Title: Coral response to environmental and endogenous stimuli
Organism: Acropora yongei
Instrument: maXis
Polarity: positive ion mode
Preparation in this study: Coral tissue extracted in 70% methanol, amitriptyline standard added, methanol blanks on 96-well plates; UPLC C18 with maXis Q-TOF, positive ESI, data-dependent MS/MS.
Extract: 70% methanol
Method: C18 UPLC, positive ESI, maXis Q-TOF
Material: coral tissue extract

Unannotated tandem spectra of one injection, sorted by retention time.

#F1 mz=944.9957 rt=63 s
peakList <- data.frame(x = c(944.9984, 928.6226, 927.8646, 923.0153, 884.7251, 856.7786, 586.8383, 499.1560, 498.5293, 495.7028),
  ab = c(1.000, 0.169, 0.175, 0.221, 0.143, 0.357, 0.318, 0.117, 0.130, 0.169))

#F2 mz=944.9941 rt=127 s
peakList <- data.frame(x = c(945.0060, 942.9843, 940.3216, 937.6627, 924.8243, 884.6722, 835.2116, 602.8215, 141.9906),
  ab = c(1.000, 0.271, 0.234, 0.284, 0.271, 0.592, 0.234, 0.321, 0.333))

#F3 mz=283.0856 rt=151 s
peakList <- data.frame(x = c(262.9320, 259.0468, 254.9345, 234.8817, 228.9236, 225.1095, 211.9836, 211.9053, 209.9227, 206.9260, 205.1264, 198.9126, 190.9602, 187.0232, 176.9644, 171.9309, 137.0705, 136.0617, 115.9621, 114.9528, 109.0746, 102.0901),
  ab = c(0.104, 0.102, 0.106, 0.094, 0.096, 0.102, 0.126, 0.120, 0.110, 0.089, 0.091, 0.102, 0.100, 0.132, 0.114, 0.108, 0.128, 1.000, 0.096, 0.091, 0.116, 0.089))

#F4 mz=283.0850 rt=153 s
peakList <- data.frame(x = c(280.9452, 262.9340, 247.9761, 244.9075, 243.0058, 236.9358, 225.0767, 216.0917, 215.8840, 215.1303, 211.9980, 207.0262, 198.9008, 175.9281, 154.8892, 148.9957, 138.0134, 137.0597, 136.0618, 135.1157, 119.0319, 107.0884),
  ab = c(0.057, 0.105, 0.101, 0.062, 0.076, 0.094, 0.085, 0.067, 0.051, 0.094, 0.087, 0.076, 0.105, 0.098, 0.078, 0.113, 0.034, 0.076, 1.000, 0.135, 0.105, 0.071))

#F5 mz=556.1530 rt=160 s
peakList <- data.frame(x = c(517.8327, 484.8100, 473.8565, 472.0258, 459.7792, 416.3525, 415.0298, 341.8150, 327.0867, 324.8626, 315.8297, 310.2173, 301.9137, 292.9253, 290.1593, 254.1152, 225.0825, 220.0177, 173.1254, 136.0617, 107.9613, 101.9453),
  ab = c(0.157, 0.137, 0.187, 0.251, 0.187, 0.224, 0.231, 0.224, 0.174, 0.207, 0.120, 0.177, 0.187, 0.107, 0.167, 0.171, 0.157, 0.177, 0.174, 1.000, 0.144, 0.141))

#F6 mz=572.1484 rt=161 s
peakList <- data.frame(x = c(545.2451, 522.3257, 514.1799, 456.1464, 452.8413, 429.4112, 348.8749, 343.9744, 326.8852, 313.1228, 281.1018, 247.1775, 227.0964, 225.0812, 207.0776, 163.0560, 162.0715, 153.0420, 152.0568, 137.0564, 136.0587, 135.0254),
  ab = c(0.129, 0.132, 0.174, 0.103, 0.162, 0.177, 0.132, 0.159, 0.147, 0.106, 0.165, 0.106, 0.126, 0.141, 0.153, 0.168, 0.156, 0.115, 1.000, 0.147, 0.138, 0.147))

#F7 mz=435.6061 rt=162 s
peakList <- data.frame(x = c(420.2844, 415.2527, 404.2273, 396.7202, 378.9864, 376.3874, 374.4170, 372.8398, 366.8616, 345.1791, 343.8785, 341.2228, 332.0777, 261.1296, 218.1178, 216.0907, 192.0794, 171.1071, 152.0564, 136.0614, 126.0632, 112.0496),
  ab = c(0.144, 0.134, 0.153, 0.166, 0.146, 0.130, 0.125, 0.137, 0.134, 0.125, 0.130, 0.125, 0.156, 0.151, 0.127, 0.237, 0.139, 0.158, 1.000, 0.755, 0.130, 0.393))

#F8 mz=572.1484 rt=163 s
peakList <- data.frame(x = c(555.3291, 540.0068, 481.3416, 439.9001, 435.7941, 424.7845, 378.3282, 334.9001, 329.0225, 324.8914, 323.0527, 296.1975, 265.1198, 227.0635, 207.0749, 161.0547, 153.0421, 152.0834, 152.0574, 136.0542, 135.0370, 111.9955),
  ab = c(0.151, 0.122, 0.138, 0.116, 0.149, 0.129, 0.114, 0.140, 0.114, 0.120, 0.174, 0.120, 0.134, 0.127, 0.254, 0.125, 0.151, 0.118, 1.000, 0.127, 0.136, 0.114))

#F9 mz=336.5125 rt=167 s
peakList <- data.frame(x = c(324.1783, 301.1711, 300.1587, 290.1190, 283.1380, 282.6860, 269.1219, 255.1442, 219.1480, 208.9723, 201.0889, 198.1243, 190.1371, 189.1290, 164.0565, 141.1004, 136.0739, 133.1015, 116.0908, 115.0843, 112.0503, 110.0705),
  ab = c(0.237, 0.324, 0.246, 0.204, 0.303, 0.261, 0.246, 0.399, 0.315, 0.207, 0.354, 0.258, 0.204, 0.201, 0.204, 0.204, 1.000, 0.201, 0.222, 0.213, 0.237, 0.204))

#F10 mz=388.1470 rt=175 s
peakList <- data.frame(x = c(388.1502, 372.1370, 342.2493, 308.1632, 299.9012, 286.0887, 278.9048, 241.1232, 237.1318, 229.9997, 207.0519, 189.0946, 179.1471, 168.8680, 165.1389, 154.0443, 153.0642, 136.0797, 130.0629, 116.0671, 110.0683, 102.0559),
  ab = c(1.000, 0.141, 0.136, 0.143, 0.159, 0.148, 0.192, 0.139, 0.171, 0.143, 0.148, 0.132, 0.139, 0.143, 0.136, 0.229, 0.155, 0.164, 0.148, 0.141, 0.129, 0.136))

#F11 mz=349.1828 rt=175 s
peakList <- data.frame(x = c(349.1812, 345.2195, 322.0958, 299.0918, 278.9439, 244.1270, 240.1631, 236.0726, 232.0203, 231.9839, 223.1133, 216.0565, 191.1169, 189.0398, 188.8948, 179.0459, 178.9980, 175.1107, 155.0353, 150.1019, 139.0487, 121.0350),
  ab = c(1.000, 0.109, 0.134, 0.115, 0.111, 0.109, 0.132, 0.127, 0.118, 0.115, 0.132, 0.115, 0.139, 0.132, 0.129, 0.120, 0.099, 0.118, 0.115, 0.113, 0.132, 0.132))

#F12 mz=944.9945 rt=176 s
peakList <- data.frame(x = c(945.0056, 930.0298, 853.7578, 837.6630, 834.1704, 794.8918, 746.2719, 723.3184, 712.7065, 419.6646, 347.1969, 316.1198, 204.0787),
  ab = c(1.000, 0.208, 0.427, 0.364, 0.250, 0.333, 0.438, 0.438, 0.448, 0.250, 0.594, 0.552, 0.344))

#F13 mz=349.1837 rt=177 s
peakList <- data.frame(x = c(349.1818, 284.9352, 281.1418, 269.9076, 257.0389, 254.0897, 252.1488, 241.1261, 223.1488, 212.1427, 210.9068, 209.0842, 199.0859, 195.0851, 183.0410, 172.0899, 155.0773, 129.1045, 121.0901, 110.9720, 109.0641, 101.9513),
  ab = c(1.000, 0.067, 0.081, 0.086, 0.081, 0.073, 0.077, 0.090, 0.084, 0.069, 0.072, 0.094, 0.091, 0.077, 0.086, 0.090, 0.087, 0.090, 0.079, 0.089, 0.067, 0.090))

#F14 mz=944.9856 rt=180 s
peakList <- data.frame(x = c(943.3698, 942.9420, 932.6789, 926.8897, 866.9687, 846.7950, 846.6959, 826.8246, 823.6917, 822.6353, 816.3174, 807.7258, 763.3588, 742.6455, 730.6705, 728.6063, 710.9127, 694.9205, 660.7421, 549.7721, 204.0914),
  ab = c(0.458, 0.779, 0.441, 0.390, 1.000, 0.424, 0.627, 0.559, 0.763, 0.610, 0.559, 0.797, 0.814, 0.356, 0.525, 0.458, 0.644, 0.830, 0.644, 0.661, 0.237))

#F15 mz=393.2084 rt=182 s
peakList <- data.frame(x = c(393.2077, 384.2465, 360.1194, 348.6780, 327.1048, 324.0095, 309.9055, 294.9042, 292.9151, 288.9098, 269.1131, 262.2436, 257.8853, 251.0820, 241.0923, 184.1494, 162.9747, 152.9928, 149.0213, 132.0999, 120.0812, 104.0519),
  ab = c(1.000, 0.082, 0.073, 0.073, 0.077, 0.089, 0.073, 0.075, 0.073, 0.073, 0.079, 0.076, 0.076, 0.077, 0.072, 0.075, 0.070, 0.102, 0.087, 0.095, 0.073, 0.099))

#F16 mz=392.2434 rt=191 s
peakList <- data.frame(x = c(392.2455, 362.7133, 353.2121, 344.7100, 343.7152, 334.7125, 334.1508, 331.6816, 330.9209, 318.6894, 310.6702, 285.6888, 274.1523, 271.0472, 261.9218, 255.1425, 209.0962, 173.1021, 144.1021, 134.1022, 132.0996, 116.0737),
  ab = c(1.000, 0.121, 0.135, 0.131, 0.143, 0.178, 0.131, 0.129, 0.145, 0.141, 0.131, 0.145, 0.121, 0.166, 0.127, 0.131, 0.119, 0.125, 0.135, 0.129, 0.133, 0.119))

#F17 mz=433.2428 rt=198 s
peakList <- data.frame(x = c(345.1907, 286.1769, 261.0209, 246.1286, 245.1295, 245.0769, 217.1334, 217.0778, 212.9383, 198.1357, 197.1290, 189.1205, 171.1388, 170.1343, 169.1335, 157.0967, 154.0757, 146.0653, 129.1040, 127.1204, 120.0812, 98.0609),
  ab = c(0.075, 0.254, 0.077, 0.163, 0.145, 0.086, 0.210, 0.110, 0.075, 0.075, 0.233, 0.329, 0.075, 0.110, 1.000, 0.086, 0.077, 0.073, 0.171, 0.074, 0.438, 0.108))

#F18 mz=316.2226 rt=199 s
peakList <- data.frame(x = c(300.1638, 281.0425, 263.9068, 257.0939, 251.0258, 227.0880, 220.0035, 217.0821, 213.0284, 211.0635, 205.0954, 188.0678, 181.1322, 171.1102, 165.1086, 159.1212, 159.0961, 146.1167, 144.1236, 143.1163, 123.9652, 109.0270),
  ab = c(0.154, 0.161, 0.173, 0.253, 0.188, 0.198, 0.170, 0.194, 0.142, 0.176, 0.142, 0.324, 0.154, 0.179, 0.265, 0.154, 0.185, 0.621, 0.161, 1.000, 0.173, 0.191))

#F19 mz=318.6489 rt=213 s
peakList <- data.frame(x = c(316.2054, 279.1198, 268.9250, 263.1044, 251.1518, 246.1465, 245.0300, 209.9720, 196.0831, 175.0851, 159.0947, 157.0824, 156.0775, 149.1285, 147.0892, 130.0609, 120.0809, 118.0633, 113.0998, 111.0436, 110.0705, 93.0461),
  ab = c(0.211, 0.192, 0.192, 0.166, 0.198, 0.188, 0.208, 0.195, 0.195, 0.364, 0.511, 0.172, 0.882, 0.201, 0.208, 0.179, 1.000, 0.192, 0.204, 0.172, 0.345, 0.195))

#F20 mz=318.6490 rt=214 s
peakList <- data.frame(x = c(307.1608, 263.9096, 256.9661, 243.9191, 241.0958, 211.8882, 211.0847, 209.1134, 203.0966, 195.0904, 187.0840, 175.0853, 170.0594, 160.0714, 159.0897, 156.0766, 130.0631, 123.1113, 121.0849, 120.0813, 111.0729, 110.0699),
  ab = c(0.176, 0.133, 0.135, 0.106, 0.114, 0.142, 0.112, 0.106, 0.110, 0.116, 0.140, 0.199, 0.216, 0.106, 0.151, 0.792, 0.225, 0.106, 0.246, 1.000, 0.125, 0.343))

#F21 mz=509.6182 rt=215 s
peakList <- data.frame(x = c(490.9297, 467.1405, 397.3713, 397.2796, 396.7487, 378.9290, 369.2865, 357.9969, 354.2302, 296.1877, 294.1362, 284.1967, 266.1678, 239.1699, 229.1540, 227.1718, 199.1770, 172.1112, 171.1125, 143.1160, 136.0822, 116.0712),
  ab = c(0.061, 0.061, 0.066, 0.190, 0.060, 0.061, 0.072, 0.071, 0.122, 0.067, 0.065, 1.000, 0.073, 0.118, 0.259, 0.120, 0.095, 0.058, 0.167, 0.084, 0.062, 0.079))

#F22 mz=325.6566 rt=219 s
peakList <- data.frame(x = c(311.1470, 286.2774, 280.9302, 264.0256, 263.9028, 262.9326, 251.0789, 249.1087, 234.8939, 221.1025, 209.0757, 202.0879, 196.9996, 185.1229, 170.0934, 161.1330, 132.0839, 127.0035, 120.0807, 111.1147, 111.0665, 103.0495),
  ab = c(0.156, 0.156, 0.303, 0.197, 0.178, 0.303, 0.200, 0.225, 0.225, 0.166, 0.178, 0.181, 0.194, 0.206, 0.519, 0.175, 0.159, 0.200, 1.000, 0.194, 0.209, 0.153))

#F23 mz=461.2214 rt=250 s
peakList <- data.frame(x = c(449.1266, 428.6529, 385.6718, 382.3919, 380.8484, 377.3147, 364.9013, 361.1512, 354.9341, 342.1553, 336.9317, 336.1760, 315.1264, 269.1498, 268.1647, 267.1448, 259.0692, 241.1263, 192.1003, 156.0745, 128.0350, 120.0797),
  ab = c(0.127, 0.122, 0.144, 0.117, 0.114, 0.166, 0.144, 0.139, 0.131, 0.340, 0.124, 0.122, 0.122, 0.122, 0.134, 0.305, 0.131, 0.136, 0.122, 0.112, 0.129, 1.000))

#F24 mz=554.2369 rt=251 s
peakList <- data.frame(x = c(537.2354, 475.3002, 469.0988, 441.4666, 437.2825, 365.1864, 351.2134, 337.0339, 318.9888, 295.1847, 278.1833, 277.1792, 260.0489, 259.1844, 249.1810, 223.0271, 197.1211, 173.0127, 149.0966, 137.0607, 125.0686, 123.1155),
  ab = c(0.096, 0.100, 0.118, 0.118, 0.095, 0.113, 0.160, 0.112, 0.095, 0.125, 0.151, 1.000, 0.151, 0.126, 0.314, 0.108, 0.112, 0.107, 0.102, 0.368, 0.113, 0.098))

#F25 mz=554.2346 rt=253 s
peakList <- data.frame(x = c(460.8258, 439.1818, 426.2093, 391.3087, 369.2182, 351.2176, 340.9365, 336.8589, 323.8522, 285.7222, 278.1860, 277.1802, 249.1819, 232.1821, 231.1757, 197.0221, 177.1313, 151.0716, 137.0620, 129.1048, 111.0498, 106.0633),
  ab = c(0.139, 0.129, 0.126, 0.137, 0.285, 0.118, 0.129, 0.131, 0.129, 0.129, 0.512, 1.000, 0.433, 0.165, 0.126, 0.148, 0.118, 0.131, 0.325, 0.126, 0.120, 0.126))

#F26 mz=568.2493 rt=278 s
peakList <- data.frame(x = c(497.2421, 492.8142, 420.2322, 415.9594, 383.2391, 364.9854, 352.2193, 351.2144, 316.1804, 279.1868, 278.1826, 277.1788, 250.1883, 249.1853, 231.1747, 221.1892, 177.1234, 173.0227, 161.1357, 137.0579, 113.0617, 111.0442),
  ab = c(0.033, 0.032, 0.030, 0.033, 0.208, 0.029, 0.086, 0.370, 0.036, 0.033, 0.195, 1.000, 0.045, 0.179, 0.108, 0.032, 0.032, 0.042, 0.039, 0.150, 0.029, 0.067))

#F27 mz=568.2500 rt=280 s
peakList <- data.frame(x = c(565.0898, 447.8462, 400.3643, 383.2457, 381.3814, 364.2066, 352.2245, 351.2162, 350.4088, 334.8934, 295.1987, 280.2323, 278.1828, 277.1810, 250.0838, 249.1828, 231.1767, 205.0070, 193.1171, 161.1434, 137.1360, 137.0584),
  ab = c(0.112, 0.109, 0.126, 0.343, 0.128, 0.175, 0.171, 0.901, 0.120, 0.110, 0.112, 0.110, 0.284, 1.000, 0.124, 0.225, 0.166, 0.112, 0.107, 0.135, 0.131, 0.181))

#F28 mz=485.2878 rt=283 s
peakList <- data.frame(x = c(483.1696, 475.1961, 471.0664, 458.2362, 431.2849, 430.2917, 412.2807, 411.1831, 399.9256, 383.4472, 353.2376, 350.8740, 333.8919, 327.9691, 298.9954, 291.1568, 239.0848, 203.0622, 139.1144, 139.0722, 134.1020, 131.1045),
  ab = c(0.234, 0.169, 0.217, 0.186, 0.183, 0.346, 1.000, 0.210, 0.214, 0.214, 0.190, 0.163, 0.173, 0.210, 0.244, 0.183, 0.481, 0.197, 0.166, 0.190, 0.186, 0.203))

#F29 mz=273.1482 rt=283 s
peakList <- data.frame(x = c(254.1469, 253.1311, 252.7592, 252.0921, 246.1273, 244.1355, 235.1266, 231.1366, 226.1210, 224.1371, 221.9229, 221.1942, 213.1266, 211.0975, 207.1120, 206.9316, 201.9068, 156.8844, 139.0299, 107.0874, 99.9855, 91.0545),
  ab = c(0.375, 0.631, 0.364, 0.477, 0.369, 1.000, 0.420, 0.460, 0.653, 0.375, 0.369, 0.420, 0.358, 0.358, 0.381, 0.375, 0.398, 0.426, 0.369, 0.364, 0.580, 0.727))

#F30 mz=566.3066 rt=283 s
peakList <- data.frame(x = c(470.0994, 469.5515, 356.8638, 352.2135, 351.2130, 338.1638, 321.1251, 304.1656, 293.1467, 281.0919, 277.1793, 258.9730, 248.1390, 241.1757, 212.1313, 186.0854, 185.0762, 184.0724, 178.0885, 177.0887, 161.0976, 137.0565),
  ab = c(0.069, 0.066, 0.096, 0.066, 0.126, 0.073, 0.069, 0.079, 0.086, 0.078, 0.279, 0.111, 0.070, 0.074, 0.066, 0.070, 0.170, 1.000, 0.084, 0.074, 0.063, 0.069))

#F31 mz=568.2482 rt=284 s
peakList <- data.frame(x = c(563.2739, 536.2262, 433.1810, 432.2043, 425.4659, 392.8849, 383.2470, 373.1631, 364.2054, 352.3334, 352.2708, 352.2187, 351.2154, 295.1817, 277.1778, 258.1252, 250.2157, 214.1653, 184.0733, 173.0182, 165.0853, 141.0649),
  ab = c(0.141, 0.138, 0.138, 0.129, 0.153, 0.150, 0.231, 0.131, 0.229, 0.148, 0.150, 0.203, 0.625, 0.162, 1.000, 0.143, 0.146, 0.126, 0.718, 0.250, 0.148, 0.138))

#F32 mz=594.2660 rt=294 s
peakList <- data.frame(x = c(546.3661, 499.0806, 420.2930, 409.2589, 404.8761, 391.2535, 390.8243, 380.3983, 378.2338, 377.2318, 304.1978, 303.1930, 289.0757, 285.1851, 281.1021, 268.1681, 267.1425, 259.2092, 199.1115, 161.1297, 159.1184, 104.1048),
  ab = c(0.164, 0.167, 0.159, 0.180, 0.159, 0.164, 0.202, 0.159, 0.308, 0.785, 0.443, 1.000, 0.180, 0.496, 0.167, 0.167, 0.162, 0.170, 0.170, 0.273, 0.310, 0.156))

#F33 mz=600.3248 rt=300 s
peakList <- data.frame(x = c(561.9814, 532.2527, 512.1390, 502.3011, 479.0400, 473.8403, 464.1905, 424.8059, 412.2219, 401.9030, 374.8532, 354.1704, 344.9283, 306.1793, 298.1811, 292.9260, 275.2277, 258.1160, 221.1473, 185.0746, 184.0714, 159.1111),
  ab = c(0.225, 0.148, 0.111, 0.127, 0.198, 0.123, 0.120, 0.120, 0.185, 0.145, 0.164, 0.136, 0.142, 0.114, 0.136, 0.123, 0.117, 0.167, 0.123, 0.151, 1.000, 0.167))

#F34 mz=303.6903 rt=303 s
peakList <- data.frame(x = c(293.2867, 279.2306, 275.2113, 262.9223, 261.2247, 225.0772, 205.1582, 204.9274, 201.9441, 197.1565, 193.8813, 192.1477, 184.0731, 175.0084, 171.1126, 135.1160, 124.9996, 121.1015, 119.0841, 111.0793, 107.9657, 93.0692),
  ab = c(0.113, 0.103, 0.121, 0.113, 0.105, 0.117, 0.168, 0.121, 0.150, 0.101, 0.113, 0.099, 1.000, 0.099, 0.101, 0.099, 0.133, 0.109, 0.099, 0.101, 0.107, 0.115))

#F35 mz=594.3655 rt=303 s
peakList <- data.frame(x = c(594.3641, 519.2662, 508.3451, 507.2553, 468.9923, 466.0963, 422.8190, 422.3812, 411.1882, 407.2871, 380.1351, 328.8356, 281.9441, 233.1226, 196.1100, 157.0960, 150.0853, 149.0970, 135.0466, 105.1090, 105.0673, 104.1085),
  ab = c(1.000, 0.159, 0.144, 0.144, 0.186, 0.141, 0.150, 0.228, 0.153, 0.210, 0.171, 0.150, 0.183, 0.159, 0.141, 0.272, 0.198, 0.144, 0.168, 0.177, 0.135, 0.150))

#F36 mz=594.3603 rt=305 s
peakList <- data.frame(x = c(594.3608, 591.3265, 438.3536, 417.3688, 411.2646, 403.4003, 401.9347, 392.2491, 379.2489, 346.8416, 306.2146, 305.2113, 305.1701, 277.2197, 261.0626, 260.0443, 214.0170, 184.0660, 181.0865, 129.1026, 105.1104, 104.1137),
  ab = c(0.931, 0.193, 0.193, 0.214, 0.214, 0.197, 0.207, 0.431, 0.617, 0.238, 0.210, 1.000, 0.200, 0.255, 0.197, 0.190, 0.200, 0.186, 0.221, 0.197, 0.207, 0.266))

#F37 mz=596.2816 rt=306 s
peakList <- data.frame(x = c(594.3597, 463.8340, 410.2317, 405.2206, 400.9733, 379.2422, 367.8423, 306.2226, 305.2094, 278.2164, 277.2114, 273.1085, 247.2059, 207.1380, 184.0712, 178.1048, 173.0313, 137.0589, 133.1015, 132.0995, 107.9738, 104.1054),
  ab = c(0.608, 0.172, 0.175, 0.170, 0.172, 0.544, 0.172, 0.228, 1.000, 0.187, 0.304, 0.178, 0.205, 0.181, 0.172, 0.172, 0.190, 0.175, 0.167, 0.243, 0.237, 0.360))

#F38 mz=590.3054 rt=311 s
peakList <- data.frame(x = c(575.3543, 570.3482, 562.2593, 477.1902, 471.1708, 405.2930, 403.3162, 402.0383, 350.2820, 349.2325, 321.1398, 300.0257, 291.9048, 259.1111, 243.1333, 211.0691, 195.0022, 191.1419, 185.0744, 184.0704, 104.1069, 91.0546),
  ab = c(0.136, 0.134, 0.169, 0.140, 0.184, 0.318, 0.134, 0.145, 0.163, 0.163, 0.157, 0.134, 0.160, 0.151, 0.142, 0.214, 0.151, 0.136, 0.184, 1.000, 0.181, 0.184))

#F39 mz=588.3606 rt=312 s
peakList <- data.frame(x = c(503.2917, 449.3174, 447.3411, 442.8403, 423.8753, 411.7977, 406.3076, 391.0259, 356.1019, 350.2749, 324.8885, 314.1669, 235.1506, 203.1225, 185.1017, 185.0773, 184.0735, 171.1180, 133.9848, 129.0574, 108.9647, 104.1009),
  ab = c(0.134, 0.141, 0.107, 0.130, 0.130, 0.130, 0.121, 0.145, 0.128, 0.141, 0.105, 0.112, 0.154, 0.130, 0.112, 0.139, 1.000, 0.150, 0.121, 0.110, 0.130, 0.112))

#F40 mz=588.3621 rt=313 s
peakList <- data.frame(x = c(573.2314, 493.8127, 476.8637, 473.8264, 458.0997, 445.1080, 428.1588, 415.1679, 413.2642, 409.0070, 393.0426, 390.9386, 369.1258, 357.2777, 326.1015, 269.0944, 213.1558, 211.1759, 185.0742, 184.0711, 173.0783, 124.9953),
  ab = c(0.088, 0.130, 0.105, 0.088, 0.095, 0.088, 0.088, 0.118, 0.114, 0.090, 0.126, 0.120, 0.114, 0.112, 0.105, 0.099, 0.095, 0.107, 0.116, 1.000, 0.101, 0.105))

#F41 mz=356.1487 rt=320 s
peakList <- data.frame(x = c(356.1467, 347.1396, 314.1525, 313.1466, 311.0629, 297.0582, 293.0535, 275.1237, 251.0552, 228.1176, 228.0575, 217.0379, 215.0196, 203.0246, 201.0073, 196.0921, 194.0982, 188.1492, 170.9952, 158.9963, 156.0336, 147.0314),
  ab = c(0.392, 0.264, 0.246, 0.562, 0.362, 0.313, 0.571, 0.894, 0.237, 0.234, 0.586, 0.307, 0.301, 0.268, 0.325, 0.280, 0.477, 0.231, 0.328, 0.915, 0.772, 1.000))

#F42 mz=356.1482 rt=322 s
peakList <- data.frame(x = c(356.1447, 321.0499, 313.1497, 311.0672, 297.0549, 293.0565, 275.1218, 237.0627, 233.0317, 228.0558, 219.0513, 219.0202, 194.0948, 191.0280, 183.0410, 178.0199, 158.9960, 156.0356, 147.0297, 133.1023, 131.0006, 98.9736),
  ab = c(0.290, 0.129, 0.222, 0.298, 0.115, 0.372, 1.000, 0.301, 0.108, 0.246, 0.129, 0.109, 0.133, 0.134, 0.105, 0.152, 0.247, 0.617, 0.224, 0.134, 0.388, 0.120))

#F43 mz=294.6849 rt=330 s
peakList <- data.frame(x = c(293.1813, 261.2221, 249.1813, 247.9635, 211.9809, 193.1585, 192.1420, 185.0830, 184.0722, 179.1429, 173.1309, 150.1022, 149.0947, 133.0987, 129.0506, 125.0010, 123.0805, 117.9957, 115.9629, 104.1049, 98.9854, 95.0836),
  ab = c(0.156, 0.239, 0.122, 0.141, 0.132, 0.171, 0.147, 0.151, 1.000, 0.736, 0.119, 0.141, 0.132, 0.480, 0.145, 0.207, 0.119, 0.337, 0.220, 0.132, 0.160, 0.168))

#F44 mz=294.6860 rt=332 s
peakList <- data.frame(x = c(262.2202, 251.1203, 247.2156, 232.9250, 223.0960, 211.9810, 209.0848, 203.1137, 195.9372, 184.0721, 180.1478, 179.1434, 166.0644, 147.1166, 133.0993, 125.0266, 124.9991, 123.0810, 119.0819, 111.0814, 107.0886, 98.9795),
  ab = c(0.300, 0.245, 0.199, 0.162, 0.187, 0.162, 0.168, 0.168, 0.193, 1.000, 0.168, 0.193, 0.187, 0.196, 0.153, 0.193, 0.321, 0.345, 0.174, 0.159, 0.254, 0.153))

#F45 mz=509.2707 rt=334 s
peakList <- data.frame(x = c(509.2710, 507.2949, 420.8727, 404.7962, 393.1928, 371.9417, 364.8648, 343.1154, 341.1240, 332.3196, 293.0551, 259.0822, 251.1295, 209.0759, 197.0864, 194.9326, 194.1166, 185.0392, 184.0725, 169.0984, 136.0055, 119.0861),
  ab = c(1.000, 0.169, 0.074, 0.076, 0.079, 0.074, 0.073, 0.118, 0.096, 0.080, 0.084, 0.079, 0.107, 0.079, 0.093, 0.091, 0.085, 0.096, 0.084, 0.076, 0.074, 0.079))

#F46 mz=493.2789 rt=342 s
peakList <- data.frame(x = c(183.1139, 183.0649, 175.1510, 161.1330, 157.0987, 145.1026, 145.0479, 143.0870, 133.1005, 131.0856, 129.0672, 127.0382, 121.0997, 119.0854, 117.0718, 109.0293, 107.0864, 105.0707, 103.0390, 97.0301, 93.0691, 91.0531),
  ab = c(0.312, 0.323, 0.461, 0.765, 0.296, 0.326, 0.384, 0.453, 1.000, 0.458, 0.365, 0.392, 0.456, 0.517, 0.343, 0.284, 0.370, 0.776, 0.345, 0.461, 0.293, 0.414))

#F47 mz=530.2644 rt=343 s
peakList <- data.frame(x = c(460.2737, 449.7390, 449.5196, 435.0265, 427.9492, 406.0627, 400.9896, 373.4325, 349.1842, 327.9229, 303.2453, 286.2744, 285.2403, 278.1140, 275.1227, 273.8953, 239.9846, 215.1831, 213.2054, 212.2128, 211.2055, 149.0945),
  ab = c(0.141, 0.153, 0.105, 0.113, 0.107, 0.103, 0.123, 0.103, 0.111, 0.125, 0.159, 0.125, 1.000, 0.125, 0.131, 0.127, 0.147, 0.119, 0.196, 0.103, 0.821, 0.111))

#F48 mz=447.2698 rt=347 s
peakList <- data.frame(x = c(445.2257, 389.2132, 363.9594, 340.1175, 318.0195, 287.1132, 285.2649, 284.1467, 271.9356, 267.0742, 262.1438, 253.1410, 252.1207, 237.1400, 235.1295, 233.1495, 211.0690, 193.0837, 184.0712, 180.9605, 145.0662, 129.0708),
  ab = c(0.304, 0.201, 0.195, 0.188, 0.218, 0.205, 0.195, 0.181, 0.208, 0.239, 0.225, 0.417, 0.184, 0.433, 1.000, 0.195, 0.201, 0.198, 0.276, 0.208, 0.177, 0.198))

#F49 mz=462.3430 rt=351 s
peakList <- data.frame(x = c(462.3391, 377.1527, 365.3618, 347.0304, 338.0288, 309.1810, 307.3431, 291.1673, 290.1020, 268.1649, 259.0950, 241.1358, 227.1837, 192.9482, 192.0922, 180.9605, 167.1116, 133.1033, 132.0992, 105.1073, 105.0716, 104.1073),
  ab = c(1.000, 0.107, 0.114, 0.152, 0.099, 0.099, 0.101, 0.117, 0.112, 0.114, 0.103, 0.132, 0.099, 0.119, 0.101, 0.119, 0.107, 0.126, 0.191, 0.108, 0.112, 0.839))

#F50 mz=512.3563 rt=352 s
peakList <- data.frame(x = c(512.3620, 437.2121, 310.1729, 288.9471, 277.1455, 277.1157, 255.0362, 237.0339, 227.0276, 209.1132, 187.1485, 185.0391, 178.1126, 170.9945, 160.0083, 158.9982, 147.1132, 132.1004, 109.1038, 105.1042, 104.1057, 89.9092),
  ab = c(0.575, 0.123, 0.149, 0.130, 0.130, 0.136, 0.128, 0.130, 0.134, 0.125, 0.121, 0.144, 0.138, 0.125, 0.121, 0.253, 0.117, 0.209, 0.146, 0.220, 1.000, 0.151))

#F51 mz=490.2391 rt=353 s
peakList <- data.frame(x = c(488.3619, 453.9814, 441.9100, 419.1619, 374.9025, 372.9937, 344.6762, 334.1320, 324.4037, 309.9265, 307.1684, 305.0410, 304.2559, 303.0341, 279.0410, 261.0203, 260.0310, 209.0469, 193.0753, 179.1179, 145.1069, 104.1007),
  ab = c(1.000, 0.151, 0.135, 0.189, 0.184, 0.165, 0.168, 0.200, 0.135, 0.135, 0.138, 0.143, 0.162, 0.154, 0.135, 0.273, 0.138, 0.149, 0.173, 0.168, 0.154, 0.181))

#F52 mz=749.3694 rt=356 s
peakList <- data.frame(x = c(749.3715, 747.5231, 663.4044, 641.1985, 602.1522, 588.5029, 577.3221, 576.1989, 569.1220, 543.6202, 524.4159, 499.2628, 497.2727, 493.0524, 435.1754, 400.7181, 390.3014, 361.1513, 340.1028, 191.1775, 171.0994, 107.9696),
  ab = c(1.000, 0.110, 0.097, 0.093, 0.121, 0.132, 0.095, 0.123, 0.097, 0.128, 0.123, 0.091, 0.130, 0.093, 0.095, 0.119, 0.123, 0.136, 0.115, 0.119, 0.119, 0.149))

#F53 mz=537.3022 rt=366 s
peakList <- data.frame(x = c(537.3033, 448.1788, 447.1851, 441.9149, 377.2766, 335.1701, 329.0229, 314.1737, 293.0723, 291.0249, 259.0727, 229.9941, 197.0753, 194.9466, 185.0798, 159.1110, 156.0358, 141.0154, 133.0993, 132.1028, 119.0840, 104.1098),
  ab = c(1.000, 0.056, 0.047, 0.050, 0.050, 0.045, 0.051, 0.047, 0.052, 0.051, 0.047, 0.044, 0.046, 0.057, 0.048, 0.044, 0.051, 0.051, 0.048, 0.050, 0.045, 0.123))

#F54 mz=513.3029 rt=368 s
peakList <- data.frame(x = c(513.3021, 506.4841, 497.2598, 417.2064, 384.8207, 378.3751, 371.2052, 352.4008, 337.0929, 321.2147, 275.0492, 259.0823, 257.8697, 228.9359, 214.1537, 203.0505, 185.1258, 185.0377, 163.1452, 109.1028, 105.0696, 104.1074),
  ab = c(1.000, 0.041, 0.043, 0.050, 0.043, 0.043, 0.049, 0.040, 0.042, 0.058, 0.043, 0.054, 0.045, 0.043, 0.050, 0.043, 0.058, 0.055, 0.040, 0.043, 0.047, 0.075))

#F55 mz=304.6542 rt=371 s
peakList <- data.frame(x = c(298.1912, 291.1199, 289.1551, 274.9272, 259.9159, 251.0911, 240.1023, 240.0617, 240.0309, 228.9871, 228.1056, 223.0245, 201.1584, 185.0826, 184.0724, 150.0437, 149.0215, 125.0029, 112.9903, 104.1075, 98.9759, 97.9683),
  ab = c(0.312, 0.293, 0.610, 0.312, 0.288, 0.478, 1.000, 0.298, 0.317, 0.337, 0.307, 0.298, 0.410, 0.283, 0.985, 0.327, 0.351, 0.298, 0.439, 0.268, 0.278, 0.337))

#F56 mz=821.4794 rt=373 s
peakList <- data.frame(x = c(691.8453, 686.0679, 680.5951, 662.8779, 619.2579, 615.1691, 596.1422, 556.2968, 555.3175, 553.3389, 536.2225, 534.2565, 531.8535, 520.3323, 513.2792, 471.7849, 307.1830, 290.1619, 290.1266, 289.1528, 184.0742, 104.1061),
  ab = c(0.084, 0.063, 0.066, 0.091, 0.070, 0.079, 0.060, 0.063, 0.086, 0.073, 0.091, 0.066, 0.073, 0.106, 0.093, 0.086, 0.088, 0.132, 0.066, 1.000, 0.065, 0.169))

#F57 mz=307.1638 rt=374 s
peakList <- data.frame(x = c(256.0260, 210.9666, 198.9680, 196.8688, 193.9644, 192.9567, 184.0725, 180.9574, 172.9572, 168.9641, 162.9460, 154.9475, 146.0148, 142.1118, 139.0275, 136.9328, 129.0688, 125.0006, 118.9211, 112.9910, 112.0167, 104.1054),
  ab = c(0.172, 0.344, 0.264, 0.172, 0.175, 0.228, 1.000, 0.231, 0.183, 0.175, 0.236, 0.319, 0.219, 0.189, 0.186, 0.306, 0.194, 0.258, 0.433, 0.703, 0.178, 0.397))

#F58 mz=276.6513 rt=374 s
peakList <- data.frame(x = c(233.0344, 230.9557, 229.0264, 228.9889, 221.1266, 217.0791, 211.9897, 208.0846, 194.9384, 188.9691, 184.0753, 182.9607, 180.9635, 168.1347, 162.9421, 158.0385, 150.0389, 143.0076, 130.0337, 117.9985, 104.1036, 99.9839),
  ab = c(0.720, 0.570, 0.630, 0.600, 0.580, 0.520, 0.520, 0.620, 0.860, 0.570, 0.840, 0.530, 0.600, 0.520, 0.840, 0.580, 0.730, 0.690, 0.760, 0.640, 1.000, 0.550))

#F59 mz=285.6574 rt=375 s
peakList <- data.frame(x = c(262.9273, 244.9206, 240.0984, 240.0244, 237.9938, 228.9761, 210.9697, 198.9682, 192.9611, 184.0745, 169.0439, 162.9443, 158.0371, 154.9412, 149.0286, 144.9271, 139.0323, 131.0005, 118.9232, 112.9881, 104.1053, 98.9832),
  ab = c(0.361, 0.329, 0.265, 0.245, 0.265, 0.237, 0.526, 0.229, 0.273, 1.000, 0.273, 0.390, 0.217, 0.418, 0.221, 0.229, 0.253, 0.426, 0.305, 0.542, 0.470, 0.225))

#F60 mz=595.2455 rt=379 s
peakList <- data.frame(x = c(595.2460, 577.2419, 536.2272, 535.2292, 519.3240, 459.5618, 433.9888, 407.9893, 378.2470, 377.1408, 376.0559, 375.0276, 357.0130, 351.2134, 313.1981, 300.9907, 295.1966, 282.9793, 264.9680, 246.9628, 185.0823, 183.0061),
  ab = c(1.000, 0.123, 0.114, 0.287, 0.110, 0.114, 0.135, 0.110, 0.108, 0.108, 0.125, 0.108, 0.214, 0.108, 0.140, 0.218, 0.157, 0.357, 0.323, 0.152, 0.121, 0.116))
